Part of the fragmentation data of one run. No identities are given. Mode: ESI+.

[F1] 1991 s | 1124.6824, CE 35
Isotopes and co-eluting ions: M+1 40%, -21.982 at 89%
863.5068	2
994.5468	8
995.5647	6
1037.6813	3
1038.7009	3
1065.7101	100
1066.6494	92
1095.6812	3
1096.7401	3
1105.7014	22
1106.6305	25

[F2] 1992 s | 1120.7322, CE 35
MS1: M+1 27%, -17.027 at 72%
518.3482	15
721.6348	6
762.9104	18
765.3933	5
769.5610	10
778.2348	33
783.7004	7
784.4612	4
785.5901	9
801.3250	6
814.0118	4
835.9778	9
863.6213	37
875.7383	31
878.1846	10
879.2642	19
883.0541	8
890.1870	51
946.6279	7
957.9948	10
963.9011	26
964.5839	50
989.7606	23
990.4622	11
992.9625	5
994.6553	32
1003.1703	4
1007.8541	19
1010.8105	100
1024.3584	9
1025.9008	31
1062.4993	10
1063.5969	2
1077.7952	7
1093.6831	72

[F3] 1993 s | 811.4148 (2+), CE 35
308.2321	2
456.3287	2
538.3576	2
666.0709	12
666.9798	2
679.8055	29
680.5085	33
681.4151	3
722.6520	13
723.5623	3
727.7244	4
728.5439	2
736.6021	100
737.4366	18
788.1522	18
789.0147	4
793.2280	8
794.0355	5
801.8513	8
994.3918	3
995.3989	2
1065.4773	9
1066.4995	4
1164.5223	16
1165.5903	12
1166.6648	3
1221.5663	6
1222.5538	5

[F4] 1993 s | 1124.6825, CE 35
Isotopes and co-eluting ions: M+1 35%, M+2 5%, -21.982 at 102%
863.4958	3
864.5426	2
898.5426	2
994.5266	8
995.6346	7
1037.7085	3
1038.6832	3
1065.7004	100
1066.6392	96
1067.4429	2
1095.6387	5
1096.6624	3
1105.7009	21
1106.6687	26

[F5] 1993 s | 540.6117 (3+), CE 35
158.6744	13
255.1264	15
288.1025	20
315.8986	12
327.3327	7
372.1821	38
381.2845	56
402.1187	11
408.6253	10
424.2878	15
427.3335	9
436.9994	29
448.4888	100
451.1094	22
459.4324	53
496.1940	7
515.2322	21
522.3627	12
523.4592	18
524.2823	6
525.4118	39
736.5202	62

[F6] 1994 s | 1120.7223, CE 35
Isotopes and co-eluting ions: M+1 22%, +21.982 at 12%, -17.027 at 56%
329.1982	26
670.1375	6
674.5014	14
722.8051	6
733.6687	10
765.5574	10
778.0565	10
782.3694	4
785.4329	9
786.4816	23
801.8818	11
811.2686	13
835.3743	4
836.3940	16
861.2876	3
863.5881	10
879.3320	41
882.9869	12
912.6060	6
930.8380	4
940.2966	13
958.6692	10
964.5541	19
973.3508	11
990.0513	32
994.7894	17
1002.3711	10
1007.6167	55
1008.4193	5
1012.2451	5
1035.7812	12
1049.6644	3
1062.1467	25
1063.0217	9
1078.2417	12
1093.6088	100

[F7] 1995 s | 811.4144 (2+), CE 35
666.1431	12
666.8940	3
680.1671	44
680.9795	10
722.5756	9
723.2097	7
727.7477	5
728.4718	2
736.6731	100
737.5489	16
780.2375	2
788.2150	14
788.9957	7
793.5688	10
794.6277	2
801.7933	6
994.4180	3
995.4846	2
1065.5789	8
1066.5947	5
1164.5605	11
1165.5737	11
1166.5764	5
1221.6166	6
1222.5199	5

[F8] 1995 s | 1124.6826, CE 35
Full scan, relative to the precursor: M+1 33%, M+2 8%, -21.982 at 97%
863.6340	3
864.5898	2
994.5775	8
995.5826	8
1037.6893	3
1038.6696	4
1065.6357	100
1066.5961	100
1095.5363	4
1096.6973	3
1105.6855	22
1106.6809	25

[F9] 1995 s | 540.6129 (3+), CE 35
327.0617	35
334.2125	29
387.4349	36
405.4061	19
409.5414	21
415.3306	14
427.2730	21
440.3871	58
462.3337	26
472.2109	21
483.0353	35
495.0314	32
496.2278	19
505.4594	6
519.4771	56
522.6600	100
523.5276	40
526.3078	43
573.3411	15

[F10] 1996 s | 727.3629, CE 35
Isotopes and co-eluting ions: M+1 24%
279.2584	38
402.1026	29
429.2755	37
431.0668	31
438.2753	61
446.9242	74
452.9941	14
476.2910	25
489.0399	13
491.8567	33
506.2664	39
513.2309	24
515.1353	25
519.0934	11
532.0776	35
563.3304	55
564.2035	72
565.1790	17
571.3056	27
609.7214	100
610.4572	27
613.2986	20
615.4459	34
628.5898	77
629.6541	27
645.9802	19
656.0045	36
659.6773	26
681.5002	19
685.5784	26
691.3437	95
693.5958	26
699.2975	13
708.0153	17
709.7103	54
710.4330	20

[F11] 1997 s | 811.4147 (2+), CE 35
308.1802	3
421.3312	2
439.2392	3
456.2734	4
626.2978	2
666.1318	18
667.1271	5
680.1090	60
681.0218	15
722.6672	21
723.4617	4
727.6359	7
728.6072	4
736.3583	62
737.0146	100
737.9583	5
788.1973	31
789.0798	7
793.2774	8
794.0479	6
801.6452	5
802.4646	4
994.4631	3
995.4522	3
1065.4181	9
1066.5688	5
1164.5762	23
1165.5620	18
1166.5704	5
1221.5947	7
1222.6621	7
1223.8544	3

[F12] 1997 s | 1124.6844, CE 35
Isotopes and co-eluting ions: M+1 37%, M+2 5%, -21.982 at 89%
863.5422	3
864.5259	2
898.4960	2
994.5505	8
995.6343	7
1037.7095	3
1038.6827	4
1065.7189	88
1066.6461	100
1095.7529	3
1096.6978	3
1105.7112	20
1106.6948	24

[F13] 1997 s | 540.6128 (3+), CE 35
207.0865	10
240.2822	5
309.6543	5
312.0155	23
325.0880	8
326.9518	4
353.0389	6
403.6725	8
409.4409	12
414.2365	10
421.2251	15
478.3306	9
495.2072	24
512.0079	7
521.9171	5
523.6041	16
626.3148	7
736.4611	100
737.0664	9
755.2558	6
808.5018	7

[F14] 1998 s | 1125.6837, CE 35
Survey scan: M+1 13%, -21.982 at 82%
864.5227	3
995.6354	7
996.6812	6
1038.6187	3
1039.6343	3
1063.7781	2
1066.6331	100
1067.6288	99
1096.5985	3
1097.6945	4
1106.6501	22
1107.6559	23

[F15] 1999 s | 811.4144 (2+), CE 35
308.2615	3
666.1426	15
666.9352	3
679.7983	28
680.5059	33
722.3744	8
723.0647	9
727.7495	4
736.6389	100
737.4566	23
788.0981	20
788.8579	6
793.1942	6
794.1034	5
801.7841	4
994.4387	3
995.4401	2
1065.4934	7
1066.5446	5
1164.4883	15
1165.6108	11
1166.5837	3
1221.6082	7
1222.5720	4
1223.5491	2

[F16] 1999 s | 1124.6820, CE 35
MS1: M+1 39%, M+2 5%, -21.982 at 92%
863.4114	2
864.6211	2
898.5287	2
994.5902	7
995.7058	8
1037.6879	4
1038.6276	4
1065.6267	92
1066.6228	100
1095.6036	4
1096.7065	4
1105.6754	22
1106.6785	26

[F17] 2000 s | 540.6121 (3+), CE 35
256.2951	13
327.0969	28
330.5720	5
334.1909	25
355.2437	6
360.0828	19
378.3456	30
407.1511	10
412.1063	9
416.3446	17
428.3632	2
436.0250	11
438.0663	5
450.5617	4
460.2646	26
467.5641	35
496.1557	11
504.1562	19
505.2059	22
523.0877	100
526.5512	33
532.2532	11
698.5012	28

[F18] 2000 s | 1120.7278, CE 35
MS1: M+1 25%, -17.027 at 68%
447.2124	12
479.4675	5
661.3376	31
666.4059	66
740.1570	12
765.5099	48
783.3573	16
785.4852	15
790.2239	9
836.7064	9
851.7915	9
863.5708	22
878.0422	18
895.8749	16
964.3845	26
970.2190	14
990.0520	7
991.7344	6
994.6172	21
1007.8159	100
1010.4603	47
1015.9108	14
1020.0986	8
1032.2590	12
1034.6472	18
1036.9878	16
1062.0201	15
1077.4188	12
1092.4976	11
1093.5034	66
1101.7404	13

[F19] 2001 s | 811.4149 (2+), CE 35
308.2097	3
456.2148	2
665.7709	5
666.4424	10
680.1354	49
680.9937	11
722.7537	14
723.5318	4
727.7430	2
728.3740	3
736.6951	100
737.4895	21
788.2610	15
789.0062	6
792.7476	2
793.6893	9
801.7025	6
994.5762	3
995.4082	2
1065.4834	5
1066.5333	5
1164.6077	14
1165.5425	15
1166.5833	4
1221.5803	4
1222.5830	6

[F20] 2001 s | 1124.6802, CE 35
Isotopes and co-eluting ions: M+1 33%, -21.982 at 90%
863.6327	2
994.5767	6
995.6279	8
1037.6287	3
1038.6201	4
1065.6984	81
1066.6514	100
1095.6324	3
1096.7878	4
1105.6909	21
1106.7041	26

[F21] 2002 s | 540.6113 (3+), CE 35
178.3560	9
198.9382	12
239.2021	6
245.0491	17
251.4989	22
272.2756	14
338.9515	8
404.7277	7
410.2431	8
438.0807	31
456.5285	7
480.6977	7
482.5519	4
497.2299	9
498.1987	7
512.3157	14
513.5038	20
522.8680	96
523.5805	26
538.4072	30
626.3554	25
679.9721	100
736.4196	60
808.6345	15
1193.8361	6
1221.4818	15

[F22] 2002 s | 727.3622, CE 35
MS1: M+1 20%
270.3032	41
303.2175	15
344.9831	18
365.9965	26
424.1818	37
475.4832	46
518.3832	21
525.5453	47
533.9800	11
539.0384	12
545.0466	50
546.9828	35
563.6281	24
580.1035	44
582.1890	30
588.0127	31
604.6880	25
609.4238	80
610.6905	37
614.3170	62
628.8906	64
629.5415	29
633.1048	16
637.6655	11
652.1558	41
673.2816	18
676.2891	14
678.3000	92
681.2650	15
685.2803	31
699.3663	10
702.8721	37
703.6429	49
708.1998	100
708.8411	49
709.5012	24

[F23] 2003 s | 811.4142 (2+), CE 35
308.2719	3
456.2073	4
538.3102	3
555.2603	2
666.1078	15
679.8349	34
680.4849	48
681.4094	3
722.3712	10
723.0731	10
727.5565	4
728.5298	4
736.3688	65
737.0272	100
737.9354	4
780.2812	2
787.9043	14
788.5435	19
793.2280	10
794.1292	5
801.7993	8
994.4188	6
995.3940	3
1065.5400	9
1066.4717	5
1164.5610	21
1165.5811	17
1166.6362	5
1221.6667	10
1222.6459	6
1223.6785	3

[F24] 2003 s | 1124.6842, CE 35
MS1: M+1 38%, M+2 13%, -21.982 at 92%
863.5416	3
864.6265	2
994.5518	7
995.6351	7
1037.6379	2
1038.6777	3
1065.7013	84
1066.6409	100
1096.6284	4
1105.7080	19
1106.6801	28

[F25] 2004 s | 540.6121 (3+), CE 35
263.3451	6
307.1021	2
316.0812	2
327.1834	6
338.4123	2
340.2296	6
360.4209	9
377.9980	5
379.3416	4
416.8578	8
426.4016	10
428.0370	7
429.5132	6
443.2639	10
449.0870	15
455.9260	7
458.2281	4
491.2200	14
492.1353	7
495.6138	2
504.7321	5
508.1534	12
509.4863	11
522.0844	3
522.9742	18
523.5932	7
525.9474	24
736.3345	100
737.0715	40
1065.5469	3
1222.6053	9

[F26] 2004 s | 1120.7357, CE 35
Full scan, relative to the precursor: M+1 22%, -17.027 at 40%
517.3451	11
553.5215	24
569.9816	33
625.8066	33
670.5858	23
742.9860	34
745.9149	17
756.2988	26
762.4293	13
766.3956	19
778.2629	26
781.6698	8
797.6016	8
802.3283	20
829.3215	37
851.6637	11
863.5656	20
878.1458	62
912.7938	15
927.6154	24
931.8961	8
964.5583	49
976.8124	11
989.6611	100
992.8220	16
994.5989	85
1007.5665	76
1009.1044	9
1010.0830	23
1010.7649	8
1062.1255	12
1063.2078	15
1077.3997	40
1078.0569	15
1093.8063	30
1102.3093	9

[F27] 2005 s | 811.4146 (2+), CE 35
308.2741	2
665.7902	5
666.5421	9
671.3919	2
679.8188	21
680.5219	34
722.7598	14
723.5239	3
727.7053	4
728.3729	2
736.6737	100
737.5421	19
788.1922	16
789.0032	5
793.3138	8
794.1950	5
801.7322	4
802.4464	2
994.5129	3
1065.5042	7
1066.5852	4
1164.5359	17
1165.5286	13
1166.5610	3
1221.5725	5
1222.6102	3
1223.6279	3

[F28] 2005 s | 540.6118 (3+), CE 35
259.0866	24
306.6572	14
341.1793	16
349.0452	35
397.2256	35
397.8773	25
409.5223	14
441.3197	30
442.3976	40
483.1041	36
484.4282	64
499.9178	26
522.1660	85
523.2872	15
525.2253	35
532.3926	100
736.5897	71

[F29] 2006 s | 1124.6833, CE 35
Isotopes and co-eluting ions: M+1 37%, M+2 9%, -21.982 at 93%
994.5547	5
995.5562	7
1037.5645	2
1038.6283	4
1065.6337	61
1066.6329	100
1095.6737	2
1096.8096	4
1105.6686	13
1106.6233	25

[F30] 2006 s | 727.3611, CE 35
333.7651	45
376.7335	27
405.3059	15
408.0656	25
412.9032	19
424.3017	14
432.7368	35
440.4432	19
449.2999	12
469.2174	38
474.0712	25
481.3544	34
498.0941	28
499.2671	53
529.3550	8
533.7402	31
534.4501	30
565.0409	24
571.0458	28
573.6694	31
593.2238	29
597.8523	13
609.1133	33
610.3209	78
614.3154	74
615.4405	33
626.7122	24
628.1053	29
629.5550	42
640.7531	15
681.1024	17
689.1432	12
689.9904	14
695.4857	10
708.5457	56
709.4909	100

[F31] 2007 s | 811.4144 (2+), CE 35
308.1770	4
439.2134	2
555.3561	3
665.8281	11
666.5157	12
671.4158	3
679.8569	32
680.4855	41
722.6528	17
723.6193	4
727.4568	3
728.1931	3
736.3161	73
737.0828	100
780.1426	2
788.1395	28
788.9160	5
793.1701	9
794.0862	8
801.6259	9
994.4714	5
1065.5306	8
1066.4778	8
1164.6066	22
1165.5726	16
1166.6429	6
1221.6077	9
1222.5217	7

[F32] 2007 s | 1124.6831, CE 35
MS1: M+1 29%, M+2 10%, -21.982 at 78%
863.4615	2
994.6392	7
995.6732	6
1037.6650	4
1038.6769	3
1065.6714	100
1066.6570	94
1095.6057	3
1096.7043	3
1105.6583	24
1106.6621	21

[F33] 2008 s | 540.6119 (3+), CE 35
257.0956	32
287.1172	15
317.7904	17
360.2397	8
371.3466	15
375.2877	14
396.3110	76
425.1829	23
434.8469	52
439.0532	7
440.2834	26
452.7875	55
466.2290	48
472.7582	31
481.1989	24
491.3245	41
495.7455	30
510.0489	32
512.1872	27
523.2592	23
526.5046	18
582.7109	100
812.0316	26
936.3599	8
1006.1447	28
1324.8656	27

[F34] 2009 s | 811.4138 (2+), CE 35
308.2342	2
666.0811	13
671.3168	2
680.1108	49
680.9940	8
722.7025	11
727.6957	4
736.6664	100
737.5126	16
788.1970	14
788.9212	6
792.8455	3
793.7239	8
801.7535	8
802.6472	3
994.4666	3
995.5701	2
1065.5493	4
1066.5713	6
1164.5808	14
1165.5847	12
1166.6255	3
1221.6670	5
1222.6038	5
1223.6250	3

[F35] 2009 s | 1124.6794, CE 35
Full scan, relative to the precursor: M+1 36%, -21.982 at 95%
863.5691	2
994.6261	8
995.6498	6
1037.6628	3
1038.6090	4
1065.6592	100
1066.6426	86
1095.5712	3
1096.7051	4
1105.6829	24
1106.7170	23

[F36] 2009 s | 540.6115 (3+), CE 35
195.2088	22
262.3224	24
286.3426	57
309.0327	74
322.7697	35
327.2832	35
328.9947	14
342.0096	18
364.1486	62
377.9967	17
379.4174	62
380.3197	54
382.8890	23
396.6403	46
408.5430	34
413.4453	23
456.4968	33
459.7288	19
462.5126	24
472.0886	67
474.5242	82
479.9753	31
491.6469	58
494.3924	21
496.2502	41
497.3738	44
504.4396	53
505.2162	54
512.2244	46
522.5012	100
523.4617	47
558.6263	41
679.0873	59
736.4840	56

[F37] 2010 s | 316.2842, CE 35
109.0560	2
245.2041	3
262.3246	5
263.3085	4
268.2712	3
280.3200	67
298.3027	100

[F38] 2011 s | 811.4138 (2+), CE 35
308.1904	4
421.2446	3
439.1769	3
456.2607	4
538.4507	3
555.3500	2
609.4036	2
666.1805	24
667.0565	3
671.2463	2
680.0875	81
681.0317	16
713.9380	3
722.6161	20
723.3813	4
727.7644	7
728.7267	3
736.3017	95
737.0357	100
737.9459	4
788.1208	30
788.9524	8
793.2005	12
793.8579	5
794.5197	2
801.7828	12
994.3658	6
995.4820	2
1065.5277	12
1066.4910	8
1164.5181	26
1165.5865	22
1166.5730	5
1221.5723	10
1222.5815	8
1223.4979	3

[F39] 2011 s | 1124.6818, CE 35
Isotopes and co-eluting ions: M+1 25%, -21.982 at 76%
863.4460	2
864.5708	2
994.6664	7
995.6545	8
1037.7297	3
1038.7747	5
1065.7096	87
1066.6538	100
1095.5461	3
1096.7366	3
1105.6866	19
1106.6470	26

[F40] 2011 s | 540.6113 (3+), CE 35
206.0969	10
227.4926	7
287.4709	20
288.8976	7
300.4063	6
313.4110	21
327.3403	18
387.4058	8
403.5374	17
420.3709	7
444.3347	12
449.8355	13
467.0690	9
468.0785	29
469.2432	3
471.9337	15
482.0848	20
496.6019	10
521.5560	100
522.1901	39
736.3817	64

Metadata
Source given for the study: Brassica oleracea var. capitata
Mass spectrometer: LTQ-FT (Thermo Fisher Scientific)
This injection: organism: Brassica oleracea var. capitata; tissue: leaf; cultivar: YR Tenkuu
Title: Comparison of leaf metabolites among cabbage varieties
